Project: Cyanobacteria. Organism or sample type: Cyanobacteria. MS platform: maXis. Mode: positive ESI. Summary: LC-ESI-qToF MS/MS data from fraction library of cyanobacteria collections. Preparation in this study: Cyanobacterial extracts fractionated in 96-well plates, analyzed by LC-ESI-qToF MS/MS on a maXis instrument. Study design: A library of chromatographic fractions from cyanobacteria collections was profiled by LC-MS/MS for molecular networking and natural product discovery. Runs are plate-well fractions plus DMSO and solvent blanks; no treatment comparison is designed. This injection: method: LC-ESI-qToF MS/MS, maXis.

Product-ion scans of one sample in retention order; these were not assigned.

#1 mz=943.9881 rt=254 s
291.165[173]
310.232[153]
314.185[157]
325.155[157]
326.143[165]
329.180[193]
337.178[208]
339.241[177]
342.283[181]
354.239[165]
358.157[165]
501.281[169]
503.350[201]
513.213[205]
533.180[197]
534.182[153]
624.518[157]
717.098[165]
739.885[169]
833.421[157]
855.049[153]
876.347[153]
881.599[153]
901.526[161]
902.528[307]
940.105[157]
941.051[244]
943.986[999]

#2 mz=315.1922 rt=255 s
105.070[36]
120.078[30]
123.117[38]
131.083[41]
137.065[31]
147.126[36]
151.109[33]
152.079[29]
160.118[31]
161.092[37]
185.098[42]
194.081[44]
225.908[30]
235.131[28]
239.152[29]
249.146[31]
250.150[32]
264.092[41]
271.210[33]
277.295[30]
280.029[32]
283.025[33]
294.684[38]
295.235[33]
297.183[491]
298.185[100]
313.190[36]
315.193[999]

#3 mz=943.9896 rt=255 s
150.086[166]
215.126[227]
326.136[171]
354.235[179]
365.193[154]
420.184[166]
433.258[154]
454.194[171]
476.081[158]
477.236[158]
481.251[191]
489.563[183]
492.223[175]
495.172[195]
523.404[146]
553.411[154]
560.282[146]
696.441[150]
784.784[166]
787.568[187]
795.784[183]
812.927[154]
841.676[207]
883.036[154]
887.709[179]
901.263[211]
906.481[154]
943.990[999]

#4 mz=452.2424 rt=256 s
108.096[87]
110.101[79]
143.081[60]
191.067[74]
203.103[70]
216.137[60]
223.980[60]
227.959[76]
241.154[68]
246.106[64]
272.197[71]
278.303[67]
285.117[79]
309.108[67]
320.656[70]
330.205[82]
331.204[123]
339.050[64]
344.684[78]
372.924[62]
427.144[68]
431.772[93]
432.070[78]
432.339[93]
449.338[79]
449.397[62]
450.302[143]
452.241[999]

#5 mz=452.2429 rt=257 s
100.115[61]
105.068[50]
132.997[52]
163.002[52]
188.099[54]
215.107[54]
223.066[55]
230.149[54]
234.896[62]
250.177[60]
254.145[65]
287.887[52]
288.120[59]
289.135[60]
294.715[66]
313.138[89]
325.181[59]
330.202[60]
336.194[57]
337.174[56]
372.191[50]
395.721[79]
404.219[54]
415.164[52]
435.153[54]
450.217[57]
450.299[54]
452.244[999]

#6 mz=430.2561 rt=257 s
117.066[77]
134.096[79]
140.068[95]
150.093[75]
155.007[105]
163.076[110]
169.101[88]
177.090[93]
226.962[90]
239.133[82]
241.127[126]
255.126[79]
276.877[77]
283.147[128]
288.178[86]
293.057[93]
322.241[115]
324.291[84]
325.170[95]
332.155[86]
353.049[84]
355.881[93]
365.281[92]
368.231[95]
384.217[999]
389.898[77]
412.250[88]
415.207[86]

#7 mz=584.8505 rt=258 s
102.056[84]
142.099[91]
147.041[78]
148.111[293]
148.168[86]
149.107[78]
150.128[128]
189.073[83]
228.160[107]
244.024[76]
271.161[83]
349.185[89]
361.220[141]
420.314[79]
441.265[99]
455.221[79]
458.693[83]
462.246[78]
475.807[83]
487.087[83]
500.804[78]
508.809[84]
510.570[108]
514.311[96]
524.788[112]
540.897[97]
582.835[183]
584.849[999]

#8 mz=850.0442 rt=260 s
107.093[59]
165.124[65]
205.081[97]
227.142[52]
274.040[59]
336.157[54]
351.181[55]
354.048[59]
359.148[57]
391.196[54]
431.950[65]
433.361[54]
437.192[999]
438.197[231]
461.066[53]
474.241[57]
487.935[54]
531.683[62]
573.389[53]
628.255[55]
667.970[54]
762.545[54]
804.990[59]
808.004[348]
808.568[65]
809.000[107]
847.499[88]
850.041[126]

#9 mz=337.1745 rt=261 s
133.096[73]
137.058[44]
145.102[43]
151.111[49]
175.114[42]
181.109[40]
217.002[44]
224.105[38]
236.938[39]
241.138[48]
258.165[42]
258.277[58]
263.168[38]
267.096[48]
269.136[37]
281.139[40]
294.035[40]
297.139[45]
297.180[38]
297.915[40]
317.206[42]
319.165[156]
321.177[40]
322.998[45]
323.131[39]
335.185[103]
335.220[153]
337.175[999]

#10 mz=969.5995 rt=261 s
128.065[119]
130.085[107]
148.170[130]
183.121[107]
183.146[267]
186.110[999]
187.113[184]
285.181[338]
326.209[358]
337.174[141]
434.260[193]
504.273[101]
509.190[101]
531.313[141]
531.738[116]
556.332[110]
642.376[116]
644.399[538]
644.648[105]
645.399[246]
681.193[134]
812.518[103]
822.055[121]
840.515[412]
841.524[184]
860.739[119]
965.549[114]
969.600[137]

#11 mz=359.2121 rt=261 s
134.099[62]
140.102[56]
143.088[70]
158.977[53]
167.081[54]
171.063[79]
176.011[56]
176.854[54]
189.094[53]
244.136[59]
254.145[68]
254.189[53]
278.160[65]
279.192[70]
293.098[67]
302.893[95]
304.273[59]
313.181[171]
315.177[92]
330.145[59]
339.125[68]
340.165[70]
342.220[64]
347.138[61]
356.306[68]
357.204[253]
357.306[58]
359.207[999]

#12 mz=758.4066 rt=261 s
142.099[84]
210.147[93]
215.162[97]
239.127[107]
256.186[95]
315.336[86]
327.168[109]
331.144[84]
335.909[89]
356.204[87]
421.168[87]
426.232[134]
427.240[91]
437.187[190]
452.245[86]
454.699[91]
469.213[103]
486.224[86]
501.321[82]
610.333[136]
641.045[101]
644.406[84]
686.403[86]
691.350[93]
695.368[101]
703.434[105]
713.944[101]
758.409[999]

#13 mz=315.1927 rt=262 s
297.182[798]
298.184[99]
315.194[999]

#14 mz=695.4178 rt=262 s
114.155[39]
130.086[64]
134.097[318]
135.101[53]
172.110[87]
189.140[67]
216.103[91]
216.126[38]
254.183[41]
270.194[39]
333.236[401]
334.234[77]
335.226[69]
361.264[117]
362.270[41]
377.260[95]
389.270[65]
405.258[488]
406.258[181]
407.254[46]
411.700[37]
488.239[39]
522.344[155]
538.342[55]
539.350[61]
566.340[106]
567.342[55]
695.418[999]

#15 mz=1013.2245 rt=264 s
158.125[82]
173.095[107]
215.127[82]
233.078[95]
250.150[95]
264.003[82]
298.200[84]
349.166[88]
363.065[84]
375.092[97]
403.099[125]
420.091[125]
421.139[86]
471.143[99]
485.131[189]
486.133[164]
517.110[103]
592.365[95]
631.134[136]
671.349[88]
723.412[86]
836.539[84]
870.156[111]
871.190[95]
921.422[86]
967.229[164]
1011.525[90]
1013.224[999]

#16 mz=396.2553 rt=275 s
108.080[85]
159.105[78]
169.083[88]
197.053[82]
214.051[77]
227.061[80]
227.142[80]
230.031[78]
263.116[77]
294.124[77]
314.211[104]
321.151[75]
322.040[78]
333.208[82]
333.713[82]
337.136[77]
340.194[77]
352.238[114]
354.902[102]
371.914[75]
377.180[73]
378.245[92]
380.207[151]
380.262[354]
380.312[75]
381.266[133]
394.237[77]
396.256[999]

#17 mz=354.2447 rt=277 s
93.996[49]
97.079[51]
125.094[45]
129.069[43]
131.053[44]
133.066[50]
175.114[44]
179.917[46]
184.086[44]
189.127[48]
219.136[43]
227.142[83]
228.151[43]
231.038[53]
244.886[44]
254.161[45]
277.169[47]
279.104[49]
296.920[67]
297.221[49]
316.174[48]
328.141[47]
335.085[51]
337.126[48]
337.235[43]
347.973[49]
352.232[111]
354.245[999]

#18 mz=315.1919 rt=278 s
99.986[74]
123.078[66]
132.092[72]
135.096[64]
149.092[120]
155.106[63]
163.073[69]
167.081[66]
175.012[72]
177.130[83]
177.928[69]
189.086[64]
197.132[71]
211.140[77]
217.152[61]
227.029[87]
255.152[90]
260.023[71]
263.110[72]
291.169[77]
293.122[71]
293.677[67]
293.803[77]
297.180[285]
297.235[77]
299.198[252]
312.381[66]
315.193[999]

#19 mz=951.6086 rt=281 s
100.111[86]
130.118[114]
179.108[122]
223.141[86]
227.166[90]
229.151[141]
241.154[165]
313.155[105]
324.224[90]
341.205[99]
342.232[118]
368.253[999]
369.256[191]
369.374[152]
374.159[114]
416.138[94]
456.841[94]
483.308[92]
497.411[126]
513.191[88]
566.125[109]
695.471[440]
696.475[118]
697.517[141]
711.472[137]
796.542[92]
908.525[101]
951.621[96]

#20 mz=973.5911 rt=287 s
186.116[24]
241.153[24]
368.252[26]
369.251[27]
449.093[25]
486.283[31]
486.775[28]
495.774[27]
505.292[35]
524.898[24]
564.852[31]
611.427[26]
635.479[25]
740.963[28]
774.504[44]
803.793[26]
818.493[25]
885.569[31]
891.406[25]
913.355[29]
921.674[30]
928.521[25]
929.561[31]
930.347[24]
934.133[25]
955.589[30]
956.602[30]
973.594[999]

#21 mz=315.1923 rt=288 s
97.966[15]
99.044[20]
101.949[15]
104.866[13]
126.106[14]
146.063[15]
147.051[15]
155.076[19]
155.106[22]
177.922[16]
201.136[14]
204.094[15]
223.137[19]
258.901[15]
266.907[15]
272.079[13]
293.060[14]
294.968[17]
296.364[13]
297.181[177]
298.186[40]
298.272[15]
299.191[25]
300.200[13]
303.163[16]
308.186[15]
313.211[15]
315.193[999]

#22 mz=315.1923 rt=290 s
101.035[14]
104.109[14]
119.086[15]
127.074[14]
131.087[14]
153.127[18]
183.086[17]
184.070[15]
225.167[16]
234.880[17]
236.999[19]
239.142[15]
271.955[18]
275.199[14]
276.199[21]
277.152[18]
282.141[14]
289.097[18]
297.181[219]
297.324[15]
298.179[22]
299.194[28]
300.193[14]
305.075[15]
306.673[15]
308.184[18]
309.121[18]
315.191[999]

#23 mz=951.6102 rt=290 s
100.112[75]
130.123[104]
210.149[48]
211.142[42]
213.158[55]
227.176[39]
229.154[69]
241.153[435]
242.157[33]
257.148[52]
324.227[57]
342.243[41]
352.237[30]
366.246[37]
368.254[999]
369.258[174]
370.232[141]
451.295[34]
455.318[90]
582.390[47]
695.468[596]
696.479[261]
697.474[53]
711.460[58]
951.603[128]

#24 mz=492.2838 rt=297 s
130.080[280]
130.124[335]
131.087[286]
159.137[329]
181.090[317]
184.089[292]
214.138[360]
225.104[317]
233.127[329]
239.119[292]
260.119[274]
275.171[311]
282.175[305]
303.669[280]
311.132[445]
317.200[335]
326.186[274]
329.138[414]
331.188[347]
336.657[335]
347.152[305]
353.232[329]
372.713[280]
424.167[292]
444.872[292]
445.040[445]
486.275[560]
492.283[999]

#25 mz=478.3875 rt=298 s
100.112[85]
130.048[62]
130.123[100]
156.100[133]
182.153[94]
210.145[43]
213.160[87]
229.151[46]
241.152[287]
242.160[65]
257.145[178]
258.146[62]
276.227[40]
277.230[45]
328.221[171]
329.225[41]
343.236[48]
368.252[198]
369.253[72]
372.324[115]
373.327[49]
390.336[178]
442.367[58]
455.321[235]
456.328[85]
460.375[83]
461.386[45]
478.388[999]

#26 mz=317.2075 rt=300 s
89.095[39]
102.002[57]
137.093[44]
138.111[43]
157.078[54]
157.105[45]
162.979[40]
163.023[51]
175.017[77]
187.118[57]
197.132[44]
199.121[40]
235.128[42]
242.138[42]
245.238[54]
251.168[44]
255.202[44]
260.746[40]
276.934[49]
279.231[64]
279.264[40]
297.184[48]
299.197[999]
299.745[47]
300.201[122]
300.290[41]
315.193[165]
317.209[969]

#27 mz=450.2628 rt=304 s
99.042[50]
105.019[48]
114.094[46]
137.130[48]
178.053[42]
179.139[50]
213.027[42]
230.145[62]
274.986[53]
277.129[42]
286.226[49]
300.276[48]
347.695[45]
353.652[43]
370.281[60]
370.392[42]
380.260[340]
381.264[62]
386.268[103]
398.879[47]
411.228[43]
416.291[47]
434.292[82]
436.500[47]
438.685[65]
442.843[45]
447.168[42]
450.264[999]

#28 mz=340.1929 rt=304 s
115.074[71]
119.081[65]
123.032[79]
150.044[76]
166.138[95]
197.056[76]
198.128[76]
206.018[64]
210.098[94]
211.103[95]
229.115[62]
235.827[65]
246.215[71]
256.119[64]
259.170[78]
260.074[74]
263.116[85]
270.172[92]
294.920[67]
295.888[79]
300.131[71]
302.872[64]
315.891[76]
317.176[78]
322.182[203]
323.192[69]
337.235[83]
340.194[999]

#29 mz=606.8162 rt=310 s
121.101[79]
283.993[82]
316.670[95]
324.143[75]
335.650[210]
344.652[248]
345.155[215]
345.657[207]
370.239[92]
410.191[226]
410.688[150]
411.198[196]
419.694[78]
424.758[86]
506.759[89]
541.303[93]
543.785[83]
549.261[78]
594.796[158]
595.302[145]
595.801[179]
597.822[86]
603.715[100]
603.811[999]
604.311[583]
604.810[339]
605.313[188]
606.817[899]

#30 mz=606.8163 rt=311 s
224.090[47]
259.103[30]
285.160[54]
335.651[132]
336.159[53]
344.653[223]
345.152[63]
345.656[47]
380.162[42]
410.192[150]
410.690[57]
468.205[31]
541.294[54]
542.310[34]
594.801[116]
595.317[47]
595.663[34]
595.792[65]
596.808[42]
597.322[36]
599.141[32]
603.808[814]
604.214[37]
604.307[501]
604.561[35]
604.813[310]
605.310[138]
606.816[999]

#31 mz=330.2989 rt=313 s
133.107[80]
142.062[65]
149.095[79]
165.129[80]
171.083[70]
191.938[65]
205.119[68]
208.143[65]
213.022[74]
240.978[87]
248.164[79]
251.089[61]
251.177[62]
264.269[74]
269.087[90]
273.167[62]
273.190[123]
282.279[111]
283.275[62]
290.202[82]
291.254[71]
298.183[71]
299.153[76]
300.287[61]
301.279[61]
312.288[199]
312.997[62]
330.300[999]

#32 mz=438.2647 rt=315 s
100.019[39]
109.099[63]
115.062[37]
119.083[34]
133.100[44]
140.095[33]
142.943[31]
147.116[31]
170.112[32]
172.119[32]
205.082[39]
227.146[41]
239.210[38]
246.162[39]
280.902[32]
288.242[35]
306.109[34]
323.197[58]
334.217[47]
340.169[54]
341.212[87]
352.225[33]
353.232[41]
357.167[32]
359.216[205]
363.188[53]
424.156[32]
438.265[999]

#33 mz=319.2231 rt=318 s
91.054[105]
95.087[76]
109.102[71]
137.130[58]
140.059[68]
151.009[58]
152.060[71]
171.123[77]
187.153[64]
188.110[58]
205.011[65]
212.072[79]
225.116[80]
227.125[95]
253.130[61]
254.157[59]
259.160[59]
272.217[82]
278.190[58]
288.209[59]
290.229[65]
295.684[61]
299.197[159]
300.206[59]
301.214[590]
302.210[160]
317.206[304]
319.223[999]

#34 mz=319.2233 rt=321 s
107.085[30]
109.063[42]
145.108[29]
147.116[50]
149.097[28]
155.103[29]
160.040[36]
175.112[32]
191.150[36]
217.149[29]
232.052[35]
245.871[31]
268.245[40]
271.154[36]
272.175[32]
273.180[48]
287.779[31]
296.001[31]
299.193[87]
299.969[31]
300.192[49]
301.213[805]
302.218[96]
302.882[30]
303.218[68]
305.062[30]
317.206[117]
319.225[999]

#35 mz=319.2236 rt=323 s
133.103[21]
141.079[22]
148.115[20]
149.097[26]
159.115[26]
161.135[27]
162.972[35]
165.070[28]
193.131[25]
219.213[20]
227.100[27]
243.176[24]
244.139[39]
245.188[22]
260.129[22]
284.204[23]
284.248[24]
287.141[21]
299.143[27]
299.945[21]
300.198[28]
301.053[23]
301.214[620]
301.723[26]
302.216[117]
317.176[33]
317.206[93]
319.225[999]

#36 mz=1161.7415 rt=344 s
100.111[85]
130.118[63]
241.154[161]
243.279[59]
253.150[106]
311.211[76]
366.241[133]
367.235[82]
368.252[999]
369.260[453]
370.258[133]
397.286[103]
469.327[65]
542.342[64]
646.545[65]
670.452[86]
695.469[146]
696.460[71]
794.465[69]
807.030[67]
865.572[63]
867.592[60]
891.592[120]
892.596[89]
909.603[617]
910.601[511]
911.596[150]
1161.738[175]

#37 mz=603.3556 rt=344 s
253.152[146]
301.184[80]
353.138[89]
369.160[96]
372.702[91]
373.705[84]
388.219[87]
396.240[94]
410.683[87]
416.687[80]
419.739[94]
437.240[84]
492.779[89]
495.788[80]
506.311[98]
523.318[105]
557.356[117]
565.145[84]
569.830[80]
578.336[133]
579.060[92]
598.683[89]
600.351[999]
600.492[84]
600.854[407]
601.353[389]
601.838[80]
603.353[501]

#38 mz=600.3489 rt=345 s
142.099[123]
162.099[73]
271.148[71]
310.155[74]
326.195[123]
326.689[73]
327.208[71]
344.198[70]
366.210[215]
374.722[73]
395.744[70]
403.731[145]
438.264[77]
452.273[83]
480.285[86]
484.267[70]
487.281[74]
510.291[76]
512.299[82]
531.784[99]
548.310[71]
569.350[112]
578.836[359]
581.423[74]
591.350[144]
597.695[82]
598.326[71]
600.351[999]

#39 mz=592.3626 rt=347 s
156.099[89]
211.141[63]
213.156[68]
241.156[195]
253.155[999]
254.155[177]
275.138[267]
368.254[421]
369.250[138]
370.236[93]
433.239[103]
444.284[127]
444.770[138]
451.467[65]
457.291[272]
457.794[92]
466.295[272]
466.796[206]
467.284[83]
467.806[88]
532.340[145]
533.393[70]
541.300[67]
558.367[66]
560.344[174]
576.369[119]
590.291[79]
592.371[139]

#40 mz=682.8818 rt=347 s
171.137[654]
175.151[376]
256.188[601]
287.094[360]
308.194[368]
326.233[398]
350.242[360]
352.236[353]
365.199[661]
379.270[383]
421.266[398]
489.819[421]
512.754[390]
521.339[376]
534.804[390]
556.839[360]
559.345[368]
567.386[556]
568.316[383]
574.291[368]
575.789[376]
611.361[488]
615.381[360]
618.348[398]
620.368[376]
653.350[368]
680.382[443]
682.878[999]

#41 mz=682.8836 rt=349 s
140.113[505]
253.153[390]
256.189[834]
257.213[274]
274.189[258]
342.176[340]
365.203[511]
367.235[285]
368.296[291]
384.185[296]
393.171[329]
404.675[313]
479.313[280]
492.312[252]
495.837[269]
575.350[373]
577.280[269]
596.830[258]
605.021[302]
607.820[280]
616.868[252]
617.347[252]
619.373[291]
640.451[263]
657.380[269]
670.873[263]
680.420[324]
682.880[999]

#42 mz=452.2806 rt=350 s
127.056[58]
140.078[62]
149.136[54]
171.092[66]
193.070[52]
193.158[71]
222.187[54]
227.143[136]
228.146[61]
265.093[61]
274.214[63]
291.247[63]
303.163[77]
324.191[57]
334.220[144]
337.290[77]
347.376[58]
351.715[57]
352.231[141]
353.239[63]
368.227[62]
385.693[57]
403.223[109]
434.108[55]
446.183[59]
450.264[70]
450.309[57]
452.282[999]

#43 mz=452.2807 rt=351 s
91.052[20]
95.086[25]
113.040[23]
133.064[21]
133.082[20]
133.103[23]
152.087[21]
175.145[28]
224.164[20]
227.145[96]
292.175[24]
315.149[22]
316.670[24]
328.225[24]
334.221[57]
341.768[28]
352.233[67]
353.235[28]
355.240[22]
359.269[21]
394.301[26]
405.156[29]
407.320[26]
434.033[23]
449.313[20]
450.309[38]
450.359[20]
452.282[999]

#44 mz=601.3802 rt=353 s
91.059[60]
135.124[52]
220.105[52]
229.060[54]
236.141[68]
248.145[212]
249.147[57]
250.191[53]
253.153[72]
255.091[61]
274.069[68]
284.087[60]
296.162[55]
297.187[64]
316.206[999]
317.209[332]
326.197[62]
352.224[100]
353.236[80]
389.066[55]
398.903[56]
403.731[61]
532.781[53]
534.473[66]
565.207[57]
568.325[54]
599.824[55]
601.376[414]

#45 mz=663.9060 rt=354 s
130.085[158]
134.096[327]
139.112[260]
171.140[197]
240.161[255]
242.177[773]
256.191[999]
257.195[293]
267.168[169]
298.212[135]
308.194[133]
309.205[181]
366.238[132]
398.272[142]
421.283[184]
464.312[160]
469.270[191]
493.345[149]
545.337[376]
546.349[156]
583.847[155]
591.385[142]
599.364[428]
599.870[183]
600.371[202]
653.396[586]
654.411[218]
661.429[163]

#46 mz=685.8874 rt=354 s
120.076[24]
130.087[35]
134.095[25]
256.190[120]
257.192[28]
291.172[23]
301.182[26]
362.710[25]
432.240[31]
479.287[45]
515.778[32]
573.346[26]
610.351[23]
617.356[33]
617.876[86]
618.366[26]
618.863[36]
625.362[53]
666.423[26]
670.398[25]
671.948[25]
674.375[30]
682.408[28]
682.879[173]
683.383[225]
683.882[53]
684.373[94]
685.889[999]

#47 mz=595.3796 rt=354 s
115.082[90]
131.087[90]
134.099[101]
156.104[85]
193.095[83]
201.156[87]
229.106[88]
241.194[90]
253.151[210]
319.190[210]
320.198[94]
337.264[109]
368.255[135]
375.255[116]
379.200[85]
380.266[136]
398.275[85]
457.283[96]
466.310[101]
476.233[87]
533.015[94]
533.382[527]
534.391[96]
551.387[275]
552.394[114]
560.330[83]
593.327[118]
595.381[999]

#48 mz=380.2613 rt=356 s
87.023[27]
108.078[28]
137.047[28]
142.074[40]
153.132[38]
172.004[28]
180.176[27]
227.144[28]
228.135[33]
229.142[50]
257.989[38]
270.925[27]
272.234[37]
296.200[27]
299.680[32]
301.208[35]
313.208[27]
319.232[42]
335.220[28]
338.420[28]
352.234[51]
353.191[26]
354.213[36]
355.746[26]
359.171[30]
367.159[29]
373.747[33]
380.261[999]

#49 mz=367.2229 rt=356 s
105.073[98]
150.098[73]
151.124[80]
186.136[57]
215.107[75]
216.030[68]
267.037[68]
285.131[80]
291.189[63]
303.146[163]
327.233[57]
348.207[73]
349.211[397]
350.215[247]
350.265[49]
351.223[99]
358.225[65]
365.206[124]
367.224[999]

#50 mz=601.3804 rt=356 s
118.071[94]
161.135[72]
176.151[65]
195.851[67]
201.094[67]
218.021[94]
220.111[175]
221.121[70]
248.145[151]
250.160[113]
287.155[73]
316.205[999]
317.209[299]
352.225[158]
367.212[75]
381.736[69]
427.836[92]
449.756[76]
458.770[81]
483.343[66]
518.031[66]
518.462[67]
545.331[66]
564.795[85]
598.375[100]
599.360[160]
599.551[69]
601.375[464]

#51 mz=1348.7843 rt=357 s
150.088[21]
301.184[21]
324.137[21]
335.235[20]
421.274[21]
464.140[19]
497.412[19]
545.164[22]
691.476[18]
797.492[18]
805.499[22]
910.038[26]
1045.302[27]
1178.619[24]
1178.838[19]
1198.794[19]
1264.786[19]
1291.857[20]
1335.943[18]
1345.756[16]
1346.777[150]
1348.786[999]
